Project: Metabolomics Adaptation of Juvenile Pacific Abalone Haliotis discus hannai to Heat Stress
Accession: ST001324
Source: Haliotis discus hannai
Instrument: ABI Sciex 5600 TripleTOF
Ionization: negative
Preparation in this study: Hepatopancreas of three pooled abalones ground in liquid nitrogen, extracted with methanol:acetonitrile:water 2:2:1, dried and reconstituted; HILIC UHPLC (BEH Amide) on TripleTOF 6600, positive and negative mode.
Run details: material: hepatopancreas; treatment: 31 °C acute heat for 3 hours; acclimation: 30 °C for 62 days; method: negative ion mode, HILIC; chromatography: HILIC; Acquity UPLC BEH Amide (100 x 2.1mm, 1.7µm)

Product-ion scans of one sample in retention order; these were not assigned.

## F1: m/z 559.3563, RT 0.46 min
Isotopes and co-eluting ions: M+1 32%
strong (>30%): 485.265 485.092 241.004
medium (5-30%): 479.124 333.286 96.960 80.966

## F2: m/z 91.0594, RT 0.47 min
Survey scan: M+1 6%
strong (>30%): 59.967
medium (5-30%): 75.964 74.997 45.002

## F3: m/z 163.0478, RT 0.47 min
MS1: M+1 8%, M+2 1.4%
strong (>30%): 91.054
medium (5-30%): 117.034
weak (<5%): 101.040

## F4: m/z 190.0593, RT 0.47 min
strong (>30%): 91.057

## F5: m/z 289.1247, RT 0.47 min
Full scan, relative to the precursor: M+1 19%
strong (>30%): 96.959
medium (5-30%): 253.090 246.035 209.120 91.054 59.011

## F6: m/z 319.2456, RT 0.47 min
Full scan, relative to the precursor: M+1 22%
strong (>30%): 79.956
medium (5-30%): 96.957 80.964

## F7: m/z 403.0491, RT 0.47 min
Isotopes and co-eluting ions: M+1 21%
strong (>30%): 386.017 319.233 295.999 269.002 258.012
medium (5-30%): 322.967 296.998 295.025 285.001 283.998 271.027 270.017 257.013 256.009 243.033 242.017 241.013 229.012 213.020 212.032 185.026 184.010 163.044 126.903 96.960 91.055 80.964 61.989

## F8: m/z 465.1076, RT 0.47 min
strong (>30%): 240.997 96.959
medium (5-30%): 421.030 385.120
weak (<5%): 447.325 421.238 379.945 367.160 353.175 80.963 79.955

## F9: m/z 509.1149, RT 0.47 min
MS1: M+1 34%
strong (>30%): 241.000 96.959
medium (5-30%): 465.094 429.137 339.193
weak (<5%): 465.294 283.269 267.069 243.007 241.996 231.000 179.029

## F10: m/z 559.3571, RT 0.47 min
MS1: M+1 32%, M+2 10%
strong (>30%): 529.294 528.923 394.897 382.906 241.000 80.963
medium (5-30%): 557.597

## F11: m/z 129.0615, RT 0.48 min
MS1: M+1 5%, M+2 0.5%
strong (>30%): 79.959 41.998
medium (5-30%): 99.022 93.031 85.032 83.934 82.964 81.957 81.037 77.969 69.034 67.007 63.965 51.022 44.999 41.004

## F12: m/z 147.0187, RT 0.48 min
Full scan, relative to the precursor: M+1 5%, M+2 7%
strong (>30%): 46.996
weak (<5%): 61.987

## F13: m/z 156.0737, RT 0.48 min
strong (>30%): 129.056 59.013
medium (5-30%): 101.061 96.960 85.004 77.969 76.969 69.033 61.988 60.021 46.995 45.993 41.999 41.003 40.005
weak (<5%): 113.033 100.925 99.012 95.979 80.967 79.964 74.025 68.012 65.998 57.975 52.019 50.004 43.018

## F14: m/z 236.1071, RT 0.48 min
strong (>30%): 99.009 79.955
medium (5-30%): 177.092 126.130 123.057 119.979 80.968 46.998
weak (<5%): 192.076 172.126 147.015 146.019 135.995 112.079 108.045 105.099 103.057 98.023 96.956 92.926 88.001 84.007 81.963 71.008 66.011 63.959 61.988 59.015

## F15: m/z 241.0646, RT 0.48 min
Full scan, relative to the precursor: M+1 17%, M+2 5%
strong (>30%): 177.092 143.033 96.960 80.967
medium (5-30%): 225.023 222.991 183.013 182.073 155.989 151.008 136.952 129.054 125.025 120.021 115.045 113.024 108.023 99.044 93.035 92.025 79.959 74.992 71.048 61.988 59.014
weak (<5%): 72.993 63.959 53.041

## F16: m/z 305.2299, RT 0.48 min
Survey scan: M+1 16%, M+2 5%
strong (>30%): 79.956
medium (5-30%): 96.960 80.964 63.960

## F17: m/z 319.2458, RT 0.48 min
strong (>30%): 305.214 79.956
medium (5-30%): 96.959 80.963 61.987

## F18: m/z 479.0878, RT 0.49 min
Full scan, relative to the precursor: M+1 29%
strong (>30%): 241.002
medium (5-30%): 421.027 237.048 96.957
weak (<5%): 399.106 393.045 287.021 284.994 257.006 253.215 247.019 233.015 222.983

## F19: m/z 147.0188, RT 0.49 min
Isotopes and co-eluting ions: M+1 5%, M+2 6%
strong (>30%): 46.997
medium (5-30%): 61.989

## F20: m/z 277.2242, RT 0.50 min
strong (>30%): 79.957
medium (5-30%): 80.963

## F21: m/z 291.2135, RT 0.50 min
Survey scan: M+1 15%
strong (>30%): 79.957
medium (5-30%): 277.183 80.964

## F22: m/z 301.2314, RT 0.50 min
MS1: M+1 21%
strong (>30%): 291.198 59.015
medium (5-30%): 257.225 79.956
weak (<5%): 254.958 223.151 149.133 135.115 95.086 83.050

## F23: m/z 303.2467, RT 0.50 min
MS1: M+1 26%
strong (>30%): 96.960
medium (5-30%): 79.957 59.013

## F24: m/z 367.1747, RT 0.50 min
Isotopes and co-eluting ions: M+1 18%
strong (>30%): 283.260 183.011 129.016
medium (5-30%): 305.219 303.233 303.099 297.107 293.213 286.988 241.056 197.028 184.024 170.007 111.008 99.009 96.959 79.956

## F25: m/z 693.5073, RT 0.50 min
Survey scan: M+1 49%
strong (>30%): 59.013
medium (5-30%): 367.158 303.240 301.215
weak (<5%): 619.431

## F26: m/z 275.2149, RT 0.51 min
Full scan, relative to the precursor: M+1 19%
strong (>30%): 79.957
medium (5-30%): 96.961 59.014
weak (<5%): 91.055 83.051 80.962

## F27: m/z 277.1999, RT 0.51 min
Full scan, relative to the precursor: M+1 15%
strong (>30%): 79.957
weak (<5%): 80.963

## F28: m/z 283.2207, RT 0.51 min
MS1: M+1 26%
strong (>30%): 277.185
medium (5-30%): 219.096 183.011 135.082 83.053 79.955
weak (<5%): 265.249 239.236 239.077 174.101 159.079 155.991 109.067 98.954 96.959 93.035 81.034

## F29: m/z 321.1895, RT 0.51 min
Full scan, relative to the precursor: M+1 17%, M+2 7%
strong (>30%): 80.964
weak (<5%): 96.961

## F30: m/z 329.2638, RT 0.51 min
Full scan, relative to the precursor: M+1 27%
strong (>30%): 249.070 117.069
medium (5-30%): 302.174 283.103 257.220 236.099 221.154 220.140 197.093 189.093 188.006 174.058 165.051 163.051 162.031 153.094 146.030 134.060 131.057 124.005 115.077 113.055 99.005 96.965 83.050 80.964 79.956 59.019

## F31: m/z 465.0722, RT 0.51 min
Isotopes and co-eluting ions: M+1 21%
strong (>30%): 241.002
medium (5-30%): 223.039 96.959

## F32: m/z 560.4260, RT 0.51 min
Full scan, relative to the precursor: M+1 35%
strong (>30%): 487.062 241.002
medium (5-30%): 558.569 542.370 528.218 516.153 502.125 500.168 488.201 487.192 480.269 480.038 479.010 475.243 472.240 385.903 325.145 304.161 291.200 275.058 255.238 213.112 181.046 119.973 101.061 96.959 79.957 61.984

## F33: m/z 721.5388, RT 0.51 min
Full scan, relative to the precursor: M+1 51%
strong (>30%): 671.456 59.015
medium (5-30%): 671.718 671.565 653.422 644.398 636.421 635.471 599.400 457.268 385.216 367.217 349.193 341.170 333.160 329.253 325.203 315.175 311.186 303.225 293.181 281.243 279.220 277.214 275.182 267.179 255.234 61.989

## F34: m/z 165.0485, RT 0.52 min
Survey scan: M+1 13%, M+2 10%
strong (>30%): 149.012 74.990
medium (5-30%): 132.975 118.962 91.023 59.967
weak (<5%): 135.933 106.043 79.956 75.961 73.015

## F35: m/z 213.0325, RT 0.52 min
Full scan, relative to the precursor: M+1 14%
strong (>30%): 155.987 149.060
medium (5-30%): 120.021 93.036 92.026 79.956
weak (<5%): 184.014 105.047 83.049 74.990

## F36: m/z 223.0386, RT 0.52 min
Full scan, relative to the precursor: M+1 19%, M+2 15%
strong (>30%): 206.994 149.008 127.993 96.957 79.956 74.992 59.014
medium (5-30%): 213.020 166.053 162.990 153.042 151.044 145.031 143.009 120.021 95.924 93.029 80.967 67.018 65.997 64.008 62.986 61.990 45.995 45.001 43.024 42.007 41.016

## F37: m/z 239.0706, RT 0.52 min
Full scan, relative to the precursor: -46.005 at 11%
strong (>30%): 223.027
medium (5-30%): 206.998 149.010 91.022 74.990

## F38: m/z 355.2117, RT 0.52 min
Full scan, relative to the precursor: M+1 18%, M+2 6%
strong (>30%): 199.003 183.011
medium (5-30%): 200.016 59.015

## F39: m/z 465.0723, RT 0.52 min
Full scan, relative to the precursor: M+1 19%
strong (>30%): 241.000
medium (5-30%): 369.169 96.959
weak (<5%): 385.093

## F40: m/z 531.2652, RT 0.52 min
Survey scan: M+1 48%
strong (>30%): 487.248 472.222
weak (<5%): 241.000

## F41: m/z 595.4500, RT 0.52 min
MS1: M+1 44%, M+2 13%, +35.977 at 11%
strong (>30%): 487.252 472.219 293.175 227.204
medium (5-30%): 577.408 551.234 531.246 467.230 385.219 367.217 349.199 311.189 267.191 255.243 59.017
weak (<5%): 534.207 339.188 241.002 61.989

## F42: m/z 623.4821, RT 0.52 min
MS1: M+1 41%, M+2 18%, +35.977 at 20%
strong (>30%): 595.427 293.172 255.229
medium (5-30%): 605.430 581.234 577.411 563.226 519.233 385.225 367.214 311.189 289.165 277.216 267.200 249.193 227.202 213.184 61.989 59.016
weak (<5%): 294.186 292.254 281.088 279.136 275.163 271.173 269.212 256.988 133.071

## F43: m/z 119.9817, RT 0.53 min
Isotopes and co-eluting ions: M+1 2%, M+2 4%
strong (>30%): 79.959

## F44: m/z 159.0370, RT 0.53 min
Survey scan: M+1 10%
strong (>30%): 79.959
weak (<5%): 131.070 130.063 116.928 93.035 81.965 62.960 59.011 57.035 55.022

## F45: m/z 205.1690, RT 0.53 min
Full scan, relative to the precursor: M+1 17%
strong (>30%): 119.976 79.955
medium (5-30%): 59.015
weak (<5%): 162.033 148.023 121.028 89.965 81.953

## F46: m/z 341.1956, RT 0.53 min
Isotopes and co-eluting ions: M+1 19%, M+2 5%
strong (>30%): 200.014 199.009 185.996 184.022 183.011

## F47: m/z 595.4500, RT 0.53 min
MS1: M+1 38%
strong (>30%): 487.248 472.228 293.170 227.202
medium (5-30%): 577.401 563.209 551.402 551.244 533.204 531.246 531.035 486.241 467.206 434.173 425.167 399.255 385.214 367.217 349.186 311.181 275.166 267.198 265.144 225.151 126.903 59.014

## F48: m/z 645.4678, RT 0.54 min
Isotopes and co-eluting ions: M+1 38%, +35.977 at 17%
strong (>30%): 618.393 595.424 293.175 277.212 227.195
medium (5-30%): 627.421 595.290 449.340 434.168 385.214 367.220 359.223 351.134 349.196 319.142 317.200 315.148 311.184 297.115 295.192 276.202 273.146 271.108 267.198 255.238 246.022 241.000 59.014

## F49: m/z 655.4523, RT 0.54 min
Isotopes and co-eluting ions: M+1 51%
strong (>30%): 645.423 437.256 347.219 59.015
medium (5-30%): 595.362 459.269 433.009 385.211 371.173 349.191 343.219 303.231 301.188 299.129 293.170 289.189 283.196 281.253 279.239 277.214 261.139 255.227 253.213 248.133 227.199 199.134 121.028 85.025

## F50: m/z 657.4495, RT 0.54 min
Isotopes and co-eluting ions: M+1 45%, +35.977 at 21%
strong (>30%): 597.390 59.014
medium (5-30%): 248.138 195.099
weak (<5%): 639.396 579.379 461.301 401.282 153.089 83.048

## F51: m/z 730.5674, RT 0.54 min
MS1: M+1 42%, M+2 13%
strong (>30%): 657.413
medium (5-30%): 639.404 597.380 474.279 248.142 59.014
weak (<5%): 728.267
